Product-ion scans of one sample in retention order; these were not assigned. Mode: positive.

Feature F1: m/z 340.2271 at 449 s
[105.0359,28%] [161.0706,8%] [163.0318,12%] [163.0784,24%] [181.0419,8%] [207.0592,15%] [233.0750,19%] [251.0861,27%] [277.1033,20%] [280.2697,32%] [298.2808,64%] [299.2832,11%] [318.2133,17%] [340.2281,100%]

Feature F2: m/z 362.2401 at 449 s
[89.0258,5%] [161.0687,5%] [163.0296,7%] [181.0423,6%] [205.0954,6%] [207.0580,17%] [233.0740,9%] [251.0862,23%] [271.1368,8%] [277.1019,16%] [321.1304,11%] [340.2256,13%] [340.7280,5%] [362.2416,100%]

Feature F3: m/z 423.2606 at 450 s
[134.9873,11%] [152.9983,47%] [162.9829,35%] [180.9939,100%] [181.9972,4%] [199.0050,16%] [237.0579,4%]

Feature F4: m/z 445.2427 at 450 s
[179.0723,3%] [259.0404,3%] [315.1042,4%] [333.1150,2%] [389.1794,5%] [443.3449,100%] [445.2431,12%]

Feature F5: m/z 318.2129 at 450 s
[149.0627,31%] [150.0666,20%] [161.0684,10%] [163.0320,10%] [181.0421,12%] [183.0829,13%] [189.0465,11%] [205.0945,11%] [207.0581,27%] [227.1092,11%] [233.0747,18%] [251.0861,45%] [277.1018,22%] [318.2136,100%]

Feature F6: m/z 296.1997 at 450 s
[139.0552,10%] [161.0692,22%] [163.0318,28%] [181.0445,16%] [183.0823,28%] [189.0495,11%] [205.0968,23%] [207.0582,54%] [225.0668,11%] [233.0746,37%] [251.0864,56%] [274.1874,12%] [277.1020,38%] [296.1985,100%]

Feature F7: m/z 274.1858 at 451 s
[161.0686,69%] [163.0314,59%] [181.0436,52%] [183.0817,43%] [189.0482,29%] [192.9616,34%] [207.0590,88%] [210.9730,95%] [228.9838,100%] [233.0754,42%] [251.0850,76%] [257.0536,31%] [267.0370,21%] [274.1871,96%]

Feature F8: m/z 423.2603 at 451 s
[134.9870,12%] [152.9982,52%] [162.9827,35%] [180.9938,100%] [181.9973,4%] [199.0046,17%] [237.0575,4%]

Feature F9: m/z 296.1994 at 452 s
[139.0547,17%] [161.0680,42%] [163.0316,45%] [181.0412,27%] [183.0825,34%] [189.0472,17%] [205.0964,44%] [207.0590,71%] [225.0705,20%] [233.0755,50%] [251.0850,75%] [274.1834,13%] [277.1023,50%] [296.2003,100%]

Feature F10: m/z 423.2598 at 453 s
[89.0613,5%] [133.0882,3%] [134.9869,10%] [152.9980,49%] [162.9826,36%] [163.9859,2%] [180.9936,100%] [181.9969,4%] [199.0044,18%] [237.0568,4%]

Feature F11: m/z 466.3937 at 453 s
[71.0876,10%] [85.1029,26%] [86.1058,5%] [89.0613,100%] [133.0887,70%] [134.0919,8%] [177.1151,21%] [180.9939,22%] [183.2123,6%] [195.1274,7%] [239.1544,7%] [252.1745,8%] [283.1817,12%] [431.2560,6%]

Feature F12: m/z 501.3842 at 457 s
[261.1144,1%] [274.1826,1%] [318.2118,1%] [319.1391,1%] [337.2102,1%] [389.2662,1%] [443.3438,3%] [444.3455,1%] [499.3196,1%] [499.3757,2%] [501.3844,100%]

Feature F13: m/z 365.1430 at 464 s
[105.0348,7%] [133.1022,5%] [243.1085,10%] [365.1418,100%]

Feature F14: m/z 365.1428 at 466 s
[89.0608,7%] [105.0326,6%] [197.0141,6%] [207.0577,5%] [243.1040,10%] [303.1901,5%] [365.1420,100%]

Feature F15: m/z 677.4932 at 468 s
[337.1104,17%] [338.1151,3%] [365.1426,37%] [366.1454,6%] [367.1459,1%] [675.4778,1%] [677.4935,100%]

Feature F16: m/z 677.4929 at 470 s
[337.1110,20%] [338.1132,3%] [365.1430,46%] [366.1466,7%] [675.4681,1%] [677.4932,100%]

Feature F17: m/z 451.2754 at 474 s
[81.0711,5%] [85.1016,10%] [89.0581,9%] [95.0883,5%] [133.0893,16%] [149.0637,5%] [205.1637,5%] [229.1650,5%] [239.1524,9%] [395.2160,6%] [425.3525,7%] [451.2745,100%]

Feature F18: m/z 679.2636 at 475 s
[337.1110,45%] [338.1124,10%] [365.1424,100%] [366.1465,21%] [367.1513,3%] [677.4935,79%]

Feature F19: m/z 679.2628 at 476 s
[337.1107,45%] [338.1134,8%] [365.1423,100%] [366.1454,20%] [367.1498,2%] [677.4130,4%] [677.4932,78%]

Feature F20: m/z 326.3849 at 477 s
[186.2246,35%] [187.2294,6%] [207.0522,3%] [326.3841,100%]

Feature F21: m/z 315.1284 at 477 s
[105.0349,28%] [106.0397,2%] [149.0621,100%] [150.0648,10%]

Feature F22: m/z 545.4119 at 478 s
[117.0934,2%] [121.0678,1%] [175.1389,1%] [209.1190,1%] [233.0833,3%] [233.1776,1%] [331.2161,1%] [337.1125,12%] [338.1145,4%] [389.2609,1%] [447.3088,1%] [505.3441,1%] [543.3842,2%] [545.4132,100%]

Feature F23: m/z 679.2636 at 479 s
[337.1094,50%] [338.1151,9%] [365.1419,100%] [366.1463,22%] [367.1466,4%] [677.4935,26%]

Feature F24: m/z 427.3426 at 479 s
[135.1195,4%] [145.1013,3%] [157.1038,3%] [161.1338,3%] [175.1145,4%] [201.1345,3%] [215.0289,4%] [243.1779,3%] [273.2240,9%] [311.2991,9%] [381.3213,36%] [382.3214,16%] [383.3285,4%] [427.3420,100%]

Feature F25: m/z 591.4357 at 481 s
[411.3690,100%] [412.3717,30%] [413.3766,4%] [429.3806,3%] [430.3833,2%] [589.4388,39%] [591.4363,3%]

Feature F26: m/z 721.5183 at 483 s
[133.0910,1%] [337.1126,4%] [365.1459,2%] [718.4749,2%] [718.5610,1%] [719.4749,5%] [721.5189,100%]

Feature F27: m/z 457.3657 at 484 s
[135.1183,5%] [175.1509,7%] [187.1510,5%] [193.1647,3%] [215.1470,6%] [403.3416,5%] [419.3418,4%] [421.3529,45%] [422.3591,12%] [437.3478,16%] [438.3491,5%] [439.3640,15%] [440.3703,4%] [455.3582,100%]

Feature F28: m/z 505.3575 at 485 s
[95.0883,2%] [101.0607,3%] [377.2020,2%] [502.3905,19%] [503.3801,6%] [505.3584,100%]

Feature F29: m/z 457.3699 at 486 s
[109.1030,6%] [133.1028,6%] [175.1515,6%] [193.1620,6%] [215.1462,8%] [403.3371,6%] [421.3553,49%] [422.3560,17%] [437.3467,15%] [438.3490,6%] [439.3623,17%] [440.3701,6%] [455.3006,6%] [455.3582,100%]

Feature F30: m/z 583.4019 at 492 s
[133.0899,2%] [267.1622,5%] [331.2191,2%] [337.1114,3%] [483.3711,3%] [558.0224,2%] [580.3895,3%] [581.4103,3%] [583.4031,100%]

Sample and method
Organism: Homo sapiens
MS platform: maXis
Preparation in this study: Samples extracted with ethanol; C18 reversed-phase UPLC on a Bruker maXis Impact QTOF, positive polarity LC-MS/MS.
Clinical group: healthy late preterm infant
Material: oral cavity swab
Method: C18 RP-UPLC maXis Impact positive mode
